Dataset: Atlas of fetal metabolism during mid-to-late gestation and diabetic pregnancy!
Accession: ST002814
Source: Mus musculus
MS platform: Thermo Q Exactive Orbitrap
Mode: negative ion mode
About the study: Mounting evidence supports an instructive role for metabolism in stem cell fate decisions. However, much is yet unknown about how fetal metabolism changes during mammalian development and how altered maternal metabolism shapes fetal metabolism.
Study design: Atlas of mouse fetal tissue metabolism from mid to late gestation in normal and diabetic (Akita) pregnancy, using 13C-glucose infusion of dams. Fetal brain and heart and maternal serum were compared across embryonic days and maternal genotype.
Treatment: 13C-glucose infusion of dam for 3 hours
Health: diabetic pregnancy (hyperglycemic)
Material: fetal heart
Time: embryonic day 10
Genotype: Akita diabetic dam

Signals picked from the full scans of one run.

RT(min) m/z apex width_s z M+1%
1.66 249.0778 8.3e5 14 - -
1.66 301.2020 5.7e5 16 - -
1.66 322.2395 5.7e5 27 - -
1.66 287.1865 5.6e5 14 - -
1.66 393.1981 5.5e5 22 - -
1.66 429.1561 5.5e5 11 - -
1.66 298.2755 5.4e5 16 - -
1.66 209.1545 5.0e5 16 - -
1.66 154.1230 4.9e5 19 - -
1.66 286.2743 4.9e5 33 - -
1.66 227.1402 4.9e5 19 - -
1.66 257.2131 4.0e5 22 - -
1.71 157.1227 5.5e7 16 1 9
1.71 417.1559 2.1e7 19 1 26
1.71 314.2705 7.8e6 19 1 21
1.71 312.2549 7.2e6 22 1 18
1.71 253.1450 2.6e6 14 - -
1.71 324.2185 1.8e6 22 - -
1.71 198.1859 1.7e6 22 - -
1.71 184.0974 1.5e6 11 - -
1.71 213.1494 1.2e6 16 - -
1.71 169.1227 1.2e6 16 - -
1.71 226.2176 1.1e6 19 - -
1.71 208.1340 9.7e5 24 - -
1.71 371.0305 8.8e5 19 - -
1.71 313.2387 8.8e5 22 - -
1.71 290.2133 8.6e5 27 - -
1.71 339.2656 7.8e5 22 - -
1.71 243.1967 7.3e5 16 - -
1.71 149.0236 6.7e5 19 - -
1.71 169.0864 6.5e5 32 - -
1.71 460.1615 5.5e5 16 - -
1.71 362.2109 5.4e5 19 - -
1.71 337.2501 5.4e5 19 - -
1.71 348.2314 5.1e5 16 - -
1.71 296.1254 4.7e5 16 - -
1.71 330.2652 4.6e5 11 - -
1.75 323.2343 6.7e6 19 1 20
1.75 155.1069 4.5e6 14 - -
1.75 165.0401 3.3e6 16 - -
1.75 326.2339 2.4e6 22 1 20
1.75 201.1241 2.3e6 16 - -
1.75 196.1339 1.4e6 16 - -
1.75 255.2076 1.3e6 22 - -
1.75 210.1497 1.3e6 19 - -
1.75 373.2345 1.2e6 24 - -
1.75 556.3261 1.1e6 22 1 39
1.75 199.1336 1.0e6 16 - -
1.75 342.2288 1.0e6 24 - -
1.75 143.0612 9.7e5 14 - -
1.75 227.1288 7.6e5 19 - -
1.75 241.1448 7.3e5 24 - -
1.75 187.1334 7.3e5 24 - -
1.75 340.2133 7.3e5 16 - -
1.75 156.1147 5.4e5 11 - -
1.75 451.2488 5.3e5 14 - -
1.75 239.0925 4.9e5 16 - -
1.75 387.0256 4.7e5 14 - -
1.75 215.1651 4.7e5 19 - -
1.75 257.1396 4.2e5 24 - -
1.75 198.1131 4.1e5 55 - -
1.80 143.1069 1.6e8 14 1 8
1.80 328.2496 1.1e7 16 1 18
1.80 309.2187 2.8e6 16 1 16
1.80 433.1509 1.2e6 16 - -
1.80 184.1338 1.0e6 22 - -
1.80 155.0706 9.2e5 16 - -
1.80 307.2127 8.3e5 19 - -
1.80 500.2786 7.6e5 19 - -
1.80 99.0441 6.5e5 16 - -
1.80 193.0865 6.2e5 19 - -
1.80 162.0188 5.9e5 14 - -
1.80 295.2029 5.7e5 14 - -
1.80 580.3252 5.5e5 19 - -
1.80 299.2228 5.5e5 11 - -
1.80 151.0392 4.9e5 39 - -
1.80 195.1022 3.9e5 14 - -
1.84 170.1180 2.9e7 16 1 10
1.84 163.0757 2.0e7 11 1 10
1.84 233.0767 9.1e6 11 2 23
1.84 148.9517 8.9e6 16 - -
1.84 141.0912 3.3e6 14 - -
1.84 239.1765 3.2e6 14 1 15
1.84 467.1608 3.0e6 11 1 25
1.84 242.1763 2.1e6 11 - -
1.84 341.2810 1.6e6 16 - -
1.84 299.2707 1.6e6 14 - -
1.84 185.1178 1.4e6 16 - -
1.84 448.2492 1.2e6 14 - -
1.84 182.1181 1.1e6 22 - -
1.84 355.2242 1.0e6 27 - -
1.84 198.1496 8.2e5 19 - -
1.84 397.2707 5.7e5 14 - -
1.84 201.1493 4.7e5 22 - -
1.84 358.2240 4.3e5 22 - -
1.84 150.9475 4.2e5 11 - -
1.89 156.1022 4.9e6 13 - -
1.89 121.0285 3.9e6 13 - -
1.89 431.1352 3.1e6 14 1 23
1.89 227.1767 2.7e6 11 - -
